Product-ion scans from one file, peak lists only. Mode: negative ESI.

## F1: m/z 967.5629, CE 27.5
71.0125 / 7.0
89.0232 / 6.5
101.0232 / 5.2
195.1383 / 8.0
223.1334 / 5.5
275.2015 / 5.4
293.2121 / 100.0
294.2154 / 7.9
397.1347 / 15.5
415.1453 / 9.6

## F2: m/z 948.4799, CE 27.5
71.0127 / 27.4
87.0074 / 9.9
89.0232 / 26.3
101.0230 / 24.9
113.0232 / 12.8
113.0960 / 10.3
235.0827 / 12.0
255.2325 / 54.4
256.2362 / 19.0
293.2116 / 43.6
294.2166 / 17.2
397.1347 / 100.0
398.1397 / 34.0
415.1468 / 30.5

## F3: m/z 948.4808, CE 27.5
71.0126 / 34.4
89.0230 / 23.6
116.9275 / 40.4
191.0553 / 30.8
209.1179 / 100.0
277.2173 / 69.4
278.2209 / 29.7
287.7579 / 24.8
289.1813 / 43.9
290.0736 / 27.3
397.1373 / 36.9

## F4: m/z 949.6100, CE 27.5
71.0125 / 15.2
89.0232 / 12.1
101.0232 / 10.5
113.0233 / 5.9
125.0234 / 5.7
195.1383 / 14.8
235.0819 / 5.4
255.2327 / 37.2
277.2170 / 13.4
295.2277 / 100.0
296.2313 / 8.9
397.1348 / 61.7
415.1455 / 18.8
653.3755 / 4.6

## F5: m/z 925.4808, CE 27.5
71.0125 / 21.3
72.9918 / 3.3
83.0126 / 3.7
85.0283 / 10.3
89.0232 / 12.5
95.0127 / 6.6
96.9589 / 9.8
99.0076 / 4.1
101.0232 / 8.0
113.0234 / 13.3
453.3370 / 3.5
455.3528 / 5.9
569.3859 / 3.3
925.4802 / 100.0

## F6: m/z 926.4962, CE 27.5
116.9272 / 100.0
481.3749 / 28.2
653.7399 / 25.9
894.2404 / 29.2

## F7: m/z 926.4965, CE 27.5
71.0125 / 10.7
89.0230 / 6.3
99.9242 / 6.8
116.9275 / 100.0
209.1175 / 13.2
247.8686 / 4.8
269.1748 / 16.4
276.9955 / 5.1
277.2165 / 18.6
289.1798 / 5.7
397.1318 / 14.2
415.1429 / 5.6
573.6216 / 5.2
829.7860 / 4.9

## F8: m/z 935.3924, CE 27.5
71.0125 / 8.3
87.0077 / 6.0
93.0333 / 31.8
124.0155 / 7.2
134.0364 / 14.3
135.0441 / 100.0
151.0391 / 13.8
173.0448 / 9.0
179.0342 / 24.3
191.0555 / 24.5
307.0823 / 8.7
308.0898 / 21.7
352.0797 / 51.3
449.1453 / 50.9

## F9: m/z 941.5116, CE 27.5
71.0125 / 7.8
177.0913 / 3.7
192.1148 / 7.0
205.1226 / 3.4
220.1464 / 38.8
221.1541 / 100.0
222.1574 / 7.2
236.1050 / 91.5
237.1088 / 6.6
293.1759 / 58.5
294.1792 / 5.0

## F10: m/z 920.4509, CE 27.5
71.0124 / 41.8
78.9576 / 23.2
89.0231 / 24.4
96.9589 / 54.6
191.0551 / 38.6
201.1129 / 100.0
209.1172 / 38.2
225.1131 / 30.1
243.1218 / 19.6
277.2161 / 27.5
397.1338 / 18.6
486.0181 / 17.8
730.8516 / 18.0
873.7072 / 21.2

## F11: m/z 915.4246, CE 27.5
151.0028 / 3.3
226.0270 / 3.1
243.0297 / 8.5
254.0222 / 3.5
255.0294 / 3.5
271.0247 / 37.3
272.0293 / 3.3
300.0273 / 48.1
301.0342 / 9.9
463.0881 / 100.0
464.0910 / 10.1

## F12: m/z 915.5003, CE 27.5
78.9577 / 34.8
152.9949 / 52.9
171.0054 / 15.0
245.0428 / 59.4
253.2169 / 24.2
481.2572 / 100.0
482.2607 / 12.2

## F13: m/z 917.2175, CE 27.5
243.0296 / 9.1
255.0296 / 15.9
271.0247 / 30.6
272.0309 / 4.2
300.0274 / 39.4
315.0509 / 100.0
316.0541 / 5.2
395.0075 / 74.2
396.0106 / 5.0

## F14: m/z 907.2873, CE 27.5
67.0176 / 10.0
87.0075 / 13.4
93.0333 / 71.1
111.0441 / 9.2
161.0235 / 10.4
173.0447 / 31.6
179.0341 / 56.4
191.0554 / 16.9
194.0577 / 52.0
209.0813 / 100.0
210.0850 / 6.1
413.1452 / 25.0
449.1451 / 85.5
450.1485 / 11.1

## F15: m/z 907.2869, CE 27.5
67.0176 / 9.6
87.0075 / 11.6
93.0333 / 73.7
111.0439 / 9.0
161.0233 / 8.5
173.0446 / 30.1
179.0342 / 57.0
191.0554 / 23.5
194.0577 / 46.5
209.0813 / 100.0
275.0923 / 7.6
413.1453 / 24.3
449.1451 / 84.9
450.1491 / 8.7

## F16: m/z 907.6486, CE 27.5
211.1334 / 8.2
229.1440 / 100.0
230.1475 / 5.2
677.4969 / 32.6
678.5000 / 6.6

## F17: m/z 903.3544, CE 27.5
71.0125 / 7.2
79.9561 / 9.9
80.9639 / 5.5
85.0282 / 4.7
96.9589 / 100.0
101.0232 / 5.0
164.9854 / 6.6
551.2895 / 4.9
773.3640 / 13.8
815.3737 / 17.9
817.3599 / 4.7
859.3632 / 20.5
860.3685 / 4.9
903.3516 / 23.6

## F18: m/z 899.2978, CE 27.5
67.0176 / 11.6
69.0333 / 3.8
71.0126 / 3.9
87.0075 / 15.8
93.0333 / 86.3
94.0367 / 3.6
111.0441 / 10.8
134.0363 / 5.4
135.0442 / 6.0
173.0447 / 36.6
191.0554 / 13.1
275.0927 / 5.3
449.1451 / 100.0
450.1486 / 15.9

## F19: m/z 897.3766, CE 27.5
67.0176 / 8.9
69.0333 / 3.4
87.0075 / 13.2
93.0333 / 72.6
111.0440 / 9.4
134.0362 / 4.5
135.0442 / 3.4
173.0447 / 30.2
191.0554 / 16.0
275.0924 / 4.5
449.1451 / 100.0
450.1483 / 10.0

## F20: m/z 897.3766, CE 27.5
67.0176 / 8.9
69.0333 / 3.4
87.0075 / 13.2
93.0333 / 72.6
111.0440 / 9.4
134.0362 / 4.5
135.0442 / 3.4
173.0447 / 30.2
191.0554 / 16.0
275.0924 / 4.5
449.1451 / 100.0
450.1483 / 10.0

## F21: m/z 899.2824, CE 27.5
135.0442 / 4.0
161.0234 / 12.3
163.0391 / 30.2
178.0627 / 24.6
179.0341 / 65.7
193.0862 / 36.4
194.0577 / 54.3
209.0812 / 100.0
210.0846 / 5.1
413.1450 / 19.1

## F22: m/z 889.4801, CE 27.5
61.9871 / 5.1
71.0125 / 16.6
89.0232 / 13.5
101.0232 / 12.4
113.0234 / 6.9
125.0234 / 5.7
171.1018 / 100.0
235.0820 / 6.0
277.2173 / 59.5
278.2201 / 5.8
379.1246 / 15.0
397.1349 / 43.2
415.1470 / 7.1
481.2574 / 5.8

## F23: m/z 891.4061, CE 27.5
61.9870 / 4.3
96.9589 / 100.0
793.4383 / 4.5

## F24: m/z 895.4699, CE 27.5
71.0125 / 16.3
72.9917 / 2.7
75.0074 / 3.0
83.0125 / 2.7
85.0282 / 11.2
89.0232 / 10.7
95.0126 / 6.0
99.0075 / 5.5
113.0234 / 15.0
191.0551 / 2.8
453.3358 / 4.8
455.3528 / 8.9
551.3749 / 4.3
895.4694 / 100.0

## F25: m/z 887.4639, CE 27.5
61.9870 / 41.2
71.0126 / 18.8
85.0282 / 5.2
89.0230 / 9.8
93.0334 / 7.1
101.0232 / 11.3
113.0233 / 7.9
125.0231 / 4.7
185.1175 / 61.1
191.0551 / 6.0
209.1173 / 7.8
277.2167 / 22.5
397.1352 / 8.7
887.4649 / 100.0

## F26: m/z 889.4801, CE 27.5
61.9870 / 10.9
71.0125 / 19.2
89.0232 / 14.1
96.9590 / 8.7
101.0232 / 15.7
113.0233 / 8.5
125.0235 / 8.9
171.1018 / 100.0
235.0825 / 6.1
277.2171 / 69.0
278.2209 / 6.0
379.1242 / 18.0
397.1347 / 48.9
415.1454 / 10.0

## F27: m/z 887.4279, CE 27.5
71.0125 / 100.0
73.0282 / 24.6
83.0125 / 12.0
85.0282 / 47.8
89.0231 / 22.8
99.0075 / 12.7
101.0232 / 49.2
113.0233 / 39.6
119.0340 / 8.7
161.0446 / 33.2
315.1816 / 35.9
357.1915 / 15.0
399.2384 / 29.4
441.2491 / 38.1

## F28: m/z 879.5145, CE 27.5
71.0124 / 10.0
78.9846 / 9.1
79.9560 / 21.6
80.9639 / 100.0
85.0283 / 4.9
94.9796 / 23.6
122.9747 / 5.2
134.9751 / 7.6
148.9906 / 9.3
152.9855 / 8.4
164.9855 / 16.1
206.9963 / 4.9
225.0069 / 28.7
879.5134 / 98.2

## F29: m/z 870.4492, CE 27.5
61.9870 / 100.0

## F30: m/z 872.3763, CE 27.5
61.9870 / 100.0

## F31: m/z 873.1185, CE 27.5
243.0295 / 6.0
255.0294 / 10.6
271.0246 / 23.6
272.0309 / 4.1
300.0273 / 31.5
315.0508 / 100.0
316.0540 / 8.2
395.0074 / 99.3
396.0104 / 9.4

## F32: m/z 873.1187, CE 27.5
243.0299 / 6.2
255.0297 / 11.5
271.0247 / 24.8
272.0315 / 4.4
300.0274 / 36.1
315.0510 / 100.0
316.0542 / 8.2
395.0076 / 77.1
396.0108 / 6.5

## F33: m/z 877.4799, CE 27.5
69.0332 / 4.5
71.0125 / 12.1
85.0282 / 3.3
87.0075 / 4.0
89.0232 / 8.2
101.0233 / 9.0
113.0232 / 4.5
179.1071 / 4.5
197.1176 / 60.1
198.1207 / 2.6
241.1078 / 4.6
255.2325 / 26.6
256.2355 / 2.3
877.4797 / 100.0

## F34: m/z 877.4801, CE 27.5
69.0333 / 4.9
71.0125 / 13.9
85.0283 / 4.1
87.0076 / 2.9
89.0231 / 10.6
101.0231 / 10.0
113.0232 / 3.6
179.1069 / 5.1
197.1176 / 38.3
241.1073 / 2.8
255.2326 / 45.2
256.2365 / 4.0
397.1360 / 4.5
877.4795 / 100.0

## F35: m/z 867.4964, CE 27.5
71.0125 / 14.1
87.0076 / 5.9
89.0231 / 15.0
101.0231 / 12.9
113.0235 / 7.1
125.0233 / 7.7
171.1018 / 100.0
172.1050 / 4.9
235.0814 / 6.2
255.2327 / 55.1
379.1246 / 21.6
397.1349 / 39.1
415.1444 / 8.3
569.2448 / 5.3

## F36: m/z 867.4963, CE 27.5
71.0126 / 20.5
87.0076 / 7.1
88.9868 / 13.0
89.0232 / 23.4
101.0232 / 14.0
113.0234 / 6.6
125.0232 / 9.1
171.1019 / 100.0
235.0817 / 7.0
255.2327 / 79.0
256.2351 / 6.3
379.1245 / 18.8
397.1347 / 43.6
415.1466 / 7.3

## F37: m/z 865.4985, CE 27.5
71.0126 / 11.0
78.9846 / 7.4
79.9560 / 23.2
80.9639 / 100.0
94.9796 / 21.0
106.9795 / 4.0
122.9747 / 5.4
134.9749 / 7.1
148.9905 / 7.7
152.9856 / 7.7
164.9855 / 14.6
206.9972 / 4.9
225.0070 / 25.6
865.4977 / 94.2

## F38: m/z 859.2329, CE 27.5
243.0294 / 6.3
255.0296 / 12.9
271.0247 / 25.1
272.0311 / 4.5
300.0274 / 36.1
301.0312 / 3.1
315.0509 / 100.0
316.0541 / 8.1
395.0075 / 66.4
396.0103 / 5.5

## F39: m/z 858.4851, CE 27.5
61.9870 / 100.0

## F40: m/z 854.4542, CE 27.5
61.9870 / 100.0

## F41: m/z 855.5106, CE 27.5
61.9870 / 100.0
327.2176 / 4.2

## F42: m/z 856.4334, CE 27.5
61.9870 / 100.0
71.0125 / 8.3
75.0074 / 3.6
85.0282 / 3.7
99.0076 / 4.7
101.0232 / 3.8
793.4374 / 54.4
794.4412 / 12.9

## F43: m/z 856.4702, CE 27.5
61.9870 / 100.0

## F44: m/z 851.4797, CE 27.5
59.0125 / 16.9
61.9870 / 38.6
71.0124 / 6.0
97.0645 / 6.5
101.0232 / 7.2
195.1384 / 11.0
217.1590 / 12.8
223.1331 / 5.9
253.0927 / 22.6
261.1494 / 22.0
275.2020 / 9.9
279.1605 / 22.1
293.2122 / 100.0
294.2144 / 7.8

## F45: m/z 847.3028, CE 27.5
59.0125 / 5.1
93.0333 / 9.5
134.0364 / 4.0
135.0441 / 31.3
149.0962 / 100.0
150.0996 / 4.7
151.0391 / 4.6
179.0342 / 7.2
191.0554 / 6.6
308.0900 / 6.4
352.0798 / 14.7
449.1453 / 12.3

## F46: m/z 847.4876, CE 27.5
71.0125 / 9.3
78.9846 / 7.2
79.9560 / 18.6
80.9639 / 100.0
85.0282 / 3.8
94.9797 / 22.6
106.9798 / 4.7
125.0232 / 4.2
134.9746 / 6.8
148.9904 / 7.7
152.9855 / 8.9
164.9853 / 14.1
225.0069 / 25.8
847.4870 / 98.2

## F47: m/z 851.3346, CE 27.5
59.0125 / 44.6
71.0125 / 9.0
87.0075 / 8.7
93.0334 / 33.2
134.0364 / 14.0
135.0442 / 100.0
151.0392 / 15.5
173.0446 / 9.2
179.0342 / 24.3
191.0553 / 26.4
307.0824 / 9.3
308.0900 / 26.2
352.0799 / 49.4
449.1451 / 42.5

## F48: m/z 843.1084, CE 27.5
243.0298 / 7.1
255.0294 / 13.0
271.0248 / 22.3
272.0312 / 5.0
300.0272 / 34.3
315.0509 / 100.0
316.0542 / 7.6
395.0075 / 63.7
396.0080 / 5.3

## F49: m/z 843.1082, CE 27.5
243.0297 / 6.7
255.0301 / 10.8
271.0246 / 20.5
272.0321 / 4.1
300.0275 / 33.9
315.0510 / 100.0
316.0550 / 6.2
395.0076 / 75.5
396.0107 / 7.9

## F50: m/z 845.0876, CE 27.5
107.0126 / 6.8
121.0284 / 6.7
151.0027 / 27.7
178.9977 / 13.0
301.0351 / 100.0
302.0387 / 6.6
380.9921 / 31.7

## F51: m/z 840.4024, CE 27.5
59.0125 / 7.1
61.9870 / 100.0
71.0125 / 8.9
75.0074 / 4.3
85.0282 / 4.8
89.0232 / 3.2
96.9589 / 4.8
99.0076 / 5.5
101.0232 / 4.0
113.0234 / 3.9
777.4061 / 64.9
778.4090 / 12.1

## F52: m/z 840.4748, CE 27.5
61.9870 / 100.0

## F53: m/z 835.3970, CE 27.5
59.0125 / 9.2
71.0125 / 8.6
83.0490 / 5.9
89.0232 / 6.7
101.0232 / 6.3
113.0233 / 3.8
163.1120 / 4.5
209.1177 / 100.0
210.1212 / 6.0
227.1284 / 15.0
397.1350 / 16.7
415.1458 / 5.6

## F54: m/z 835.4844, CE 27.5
59.0125 / 34.6
163.1119 / 5.6
185.1172 / 4.8
191.1434 / 7.9
209.1175 / 11.8
245.1909 / 12.2
249.1857 / 100.0
250.1891 / 8.7
253.0922 / 17.2
263.2021 / 4.8
289.1809 / 80.6
290.1841 / 5.2
307.1914 / 61.4
308.1958 / 6.3

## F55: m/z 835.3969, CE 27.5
59.0125 / 8.0
71.0125 / 8.1
83.0490 / 5.2
89.0232 / 6.5
101.0232 / 6.1
113.0233 / 3.8
163.1120 / 4.2
209.1177 / 100.0
210.1212 / 6.0
227.1284 / 14.9
397.1350 / 18.0
415.1456 / 5.7

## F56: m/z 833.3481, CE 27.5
59.0125 / 10.8
79.9561 / 9.0
80.9639 / 3.6
96.9589 / 100.0
103.0026 / 5.5
164.9852 / 3.4
241.0021 / 3.7
567.2842 / 5.1
747.3475 / 27.9
748.3500 / 5.9
789.3575 / 18.6
790.3628 / 3.6
833.3480 / 32.7

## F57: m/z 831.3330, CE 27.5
59.0125 / 9.2
79.9561 / 8.3
80.9638 / 3.4
96.9589 / 100.0
103.0025 / 4.5
164.9858 / 4.2
241.0017 / 3.5
745.3322 / 31.1
746.3344 / 5.0
787.3423 / 16.0
831.3333 / 27.4

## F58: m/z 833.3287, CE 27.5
65.0019 / 3.3
107.0127 / 8.2
121.0283 / 8.1
151.0027 / 32.3
178.9977 / 15.2
301.0350 / 100.0
302.0384 / 6.9
380.9919 / 33.1

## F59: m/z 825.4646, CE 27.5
59.0125 / 33.0
71.0126 / 29.0
143.0702 / 28.0
171.1020 / 27.9
197.1178 / 40.5
209.1176 / 39.0
211.1333 / 27.0
253.0926 / 100.0
289.1807 / 82.5
297.1705 / 35.9
299.1863 / 69.2
307.1913 / 79.7
309.2068 / 74.2
327.2172 / 83.5

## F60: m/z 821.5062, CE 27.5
59.0125 / 20.5
71.0123 / 4.0
101.0230 / 4.1
121.1012 / 3.9
171.1020 / 25.2
183.1389 / 4.0
235.1693 / 10.0
249.1855 / 100.0
250.1892 / 8.1
253.0924 / 14.5
275.2013 / 52.0
276.2056 / 4.6
293.2120 / 62.2
294.2147 / 4.7

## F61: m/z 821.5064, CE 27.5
59.0125 / 11.0
61.9869 / 7.5
71.0124 / 4.4
195.1388 / 9.5
223.1323 / 3.9
235.0828 / 4.0
249.1856 / 88.3
250.1883 / 7.8
253.0925 / 22.6
265.1811 / 4.0
275.2013 / 15.1
277.2181 / 10.0
293.2122 / 100.0
294.2152 / 8.1

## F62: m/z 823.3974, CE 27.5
59.0125 / 75.1
61.9870 / 100.0
71.0125 / 31.8
85.0281 / 13.6
89.0233 / 9.6
96.9588 / 21.2
101.0232 / 15.2
113.0232 / 17.4
615.3752 / 22.8
633.3850 / 48.5
634.3891 / 8.4
651.3925 / 12.5
675.3938 / 12.7
693.4077 / 19.7

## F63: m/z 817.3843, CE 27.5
59.0125 / 100.0
61.9870 / 17.9
71.0125 / 3.7
141.0160 / 57.2
277.2171 / 6.1
359.2191 / 5.0
397.1353 / 13.3
415.1465 / 3.2
437.1278 / 4.2

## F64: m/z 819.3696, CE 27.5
59.0125 / 15.9
61.9870 / 19.0
71.0126 / 7.2
79.9559 / 9.2
96.9589 / 100.0
101.0231 / 6.5
191.0553 / 8.4
209.1175 / 20.4
211.1335 / 17.9
397.1357 / 8.7
553.3057 / 10.0
733.3681 / 26.8
775.3788 / 15.2
819.3672 / 40.2

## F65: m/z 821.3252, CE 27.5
225.0665 / 21.7
253.0616 / 34.1
266.0697 / 33.7
267.0770 / 30.1
279.0774 / 15.6
280.0851 / 25.9
294.1009 / 19.3
295.1084 / 61.5
299.1033 / 29.4
300.1110 / 16.9
749.3033 / 52.1
789.2981 / 100.0
790.3009 / 24.1
821.3258 / 47.0

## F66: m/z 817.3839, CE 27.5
59.0125 / 100.0
61.9870 / 31.8
71.0125 / 4.3
80.9638 / 3.5
141.0161 / 62.1
277.2178 / 6.7
359.2204 / 4.7
397.1343 / 13.0
437.1256 / 3.5

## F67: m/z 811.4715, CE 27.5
59.0125 / 8.5
71.0125 / 5.6
89.0232 / 4.0
113.0233 / 3.2
153.0912 / 66.1
197.0813 / 100.0
198.0842 / 4.6
359.1344 / 29.5

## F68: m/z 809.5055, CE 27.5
59.0125 / 8.0
71.0125 / 5.5
84.0204 / 6.8
171.1018 / 15.0
183.1380 / 5.5
193.1227 / 6.8
225.1488 / 11.9
243.1598 / 5.4
249.1857 / 79.9
250.1894 / 6.2
253.0928 / 20.5
341.2330 / 100.0
342.2369 / 9.5
573.4174 / 5.5

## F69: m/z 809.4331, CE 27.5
59.0125 / 17.3
61.9870 / 30.9
71.0125 / 21.1
75.0074 / 10.3
83.0125 / 3.2
85.0282 / 20.2
89.0231 / 8.0
95.0125 / 4.6
96.9588 / 6.9
99.0076 / 17.8
101.0233 / 7.9
113.0233 / 13.0
471.3510 / 5.3
809.4332 / 100.0

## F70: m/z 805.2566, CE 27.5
96.9589 / 5.4
108.0206 / 4.7
109.0284 / 100.0
119.0492 / 29.3
133.0650 / 4.4
153.0184 / 91.1
161.0596 / 8.4
163.0393 / 16.1
191.0555 / 3.8
199.0972 / 4.0
205.0500 / 21.6
343.1387 / 4.2
507.1874 / 8.7
549.1978 / 6.4

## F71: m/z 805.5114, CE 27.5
59.0126 / 3.2
71.0125 / 3.2
195.1383 / 9.6
223.1333 / 5.8
253.0926 / 15.4
275.2018 / 6.0
293.2123 / 100.0
294.2158 / 9.5

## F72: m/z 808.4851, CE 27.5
61.9870 / 100.0

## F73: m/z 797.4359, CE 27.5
71.0125 / 6.3
78.9846 / 6.2
79.9561 / 11.8
80.9639 / 66.1
87.0074 / 2.8
94.9796 / 14.6
106.9795 / 2.7
122.9745 / 3.0
134.9747 / 4.6
148.9905 / 5.9
152.9855 / 5.1
164.9854 / 11.2
225.0069 / 17.6
797.4356 / 100.0

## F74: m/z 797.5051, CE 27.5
139.1118 / 11.3
171.1017 / 17.8
293.2122 / 16.3
311.2227 / 100.0
312.2263 / 9.8

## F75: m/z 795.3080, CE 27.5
59.0125 / 5.4
149.0962 / 100.0
150.0995 / 5.7

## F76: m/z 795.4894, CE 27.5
59.0125 / 10.8
71.0126 / 8.3
85.0282 / 9.2
171.1018 / 25.5
211.1335 / 16.4
223.1335 / 8.3
229.1438 / 9.7
249.1857 / 65.6
253.0925 / 32.5
291.1965 / 7.9
293.2120 / 11.5
309.2071 / 21.7
327.2176 / 100.0
328.2210 / 10.7

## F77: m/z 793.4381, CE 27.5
59.0125 / 18.4
61.9870 / 20.7
71.0126 / 24.4
73.0281 / 2.4
75.0075 / 10.0
83.0126 / 3.6
85.0282 / 11.1
89.0232 / 6.3
95.0125 / 4.1
96.9588 / 3.2
99.0077 / 18.2
101.0232 / 8.1
113.0233 / 9.5
793.4377 / 100.0

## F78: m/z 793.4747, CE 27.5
59.0125 / 10.5
61.9870 / 68.5
71.0126 / 8.6
111.0803 / 10.2
167.1072 / 16.1
183.1017 / 14.2
197.1177 / 38.4
253.0925 / 36.4
263.1649 / 12.4
265.1807 / 100.0
266.1839 / 8.8
291.1965 / 26.6
293.2123 / 36.2
309.2070 / 87.5

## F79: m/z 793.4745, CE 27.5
59.0126 / 9.5
61.9870 / 61.7
111.0805 / 13.2
167.1070 / 17.2
197.1178 / 60.0
211.1335 / 8.4
247.1702 / 6.7
253.0928 / 29.5
265.1809 / 100.0
266.1842 / 8.0
291.1967 / 21.9
293.2126 / 13.6
309.2071 / 72.6
310.2110 / 7.0

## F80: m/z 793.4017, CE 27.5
59.0125 / 14.9
61.9870 / 23.7
71.0124 / 10.8
75.0074 / 36.0
85.0282 / 27.5
113.0233 / 20.5
116.9275 / 12.2
117.0182 / 24.0
161.0080 / 19.6
455.3538 / 12.9
631.3842 / 59.0
673.3950 / 100.0
674.3987 / 21.9
793.4006 / 74.0

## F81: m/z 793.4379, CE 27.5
59.0125 / 23.2
61.9870 / 4.8
71.0125 / 23.9
75.0075 / 10.4
85.0282 / 9.2
89.0232 / 10.2
95.0126 / 4.4
99.0076 / 13.9
101.0232 / 10.1
113.0232 / 8.4
453.3367 / 4.6
455.3529 / 4.2
613.3740 / 5.4
793.4375 / 100.0

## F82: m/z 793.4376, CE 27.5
59.0125 / 17.7
61.9870 / 19.9
71.0125 / 13.6
83.0124 / 4.9
85.0283 / 11.6
89.0231 / 8.0
95.0125 / 4.9
99.0076 / 5.6
101.0232 / 7.0
111.0075 / 6.5
113.0234 / 10.2
455.3522 / 5.5
551.3768 / 4.3
793.4377 / 100.0

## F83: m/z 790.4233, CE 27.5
61.9870 / 100.0

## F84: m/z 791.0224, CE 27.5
243.0299 / 4.9
255.0297 / 10.7
271.0246 / 21.9
272.0311 / 3.7
300.0273 / 29.9
301.0316 / 3.2
315.0509 / 66.7
316.0546 / 4.8
395.0076 / 100.0
396.0120 / 11.7

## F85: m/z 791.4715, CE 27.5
78.9577 / 54.2
152.9948 / 60.8
171.0045 / 6.6
171.1019 / 27.6
211.1329 / 11.6
227.0314 / 5.6
229.1441 / 8.6
253.2163 / 14.0
327.2176 / 34.7
463.2092 / 5.3
537.2503 / 5.0
555.2577 / 63.3
556.2583 / 8.3
791.4705 / 100.0

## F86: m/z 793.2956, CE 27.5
73.0282 / 8.0
99.9246 / 10.3
116.9274 / 100.0
117.0182 / 15.3
117.9275 / 5.6

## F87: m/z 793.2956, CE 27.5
61.9870 / 24.7
73.0281 / 3.6
99.9246 / 9.9
116.9274 / 100.0
117.0182 / 6.8
117.9274 / 4.5

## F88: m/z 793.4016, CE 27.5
59.0125 / 17.2
71.0125 / 21.1
75.0074 / 5.5
85.0282 / 9.6
89.0232 / 6.9
95.0126 / 4.0
96.9589 / 4.4
99.0076 / 16.8
101.0232 / 7.4
113.0232 / 7.5
455.3166 / 4.6
569.3471 / 4.3
613.3361 / 5.6
793.4017 / 100.0

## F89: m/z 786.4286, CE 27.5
61.9870 / 100.0

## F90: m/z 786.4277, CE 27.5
61.9870 / 100.0

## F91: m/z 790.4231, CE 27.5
61.9870 / 100.0

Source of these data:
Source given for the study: Oenanthe javanica
Acquired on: Q Exactive
Dataset: Reference metabolome of Oenanthe javanica, several tissues, redundant spectra removed
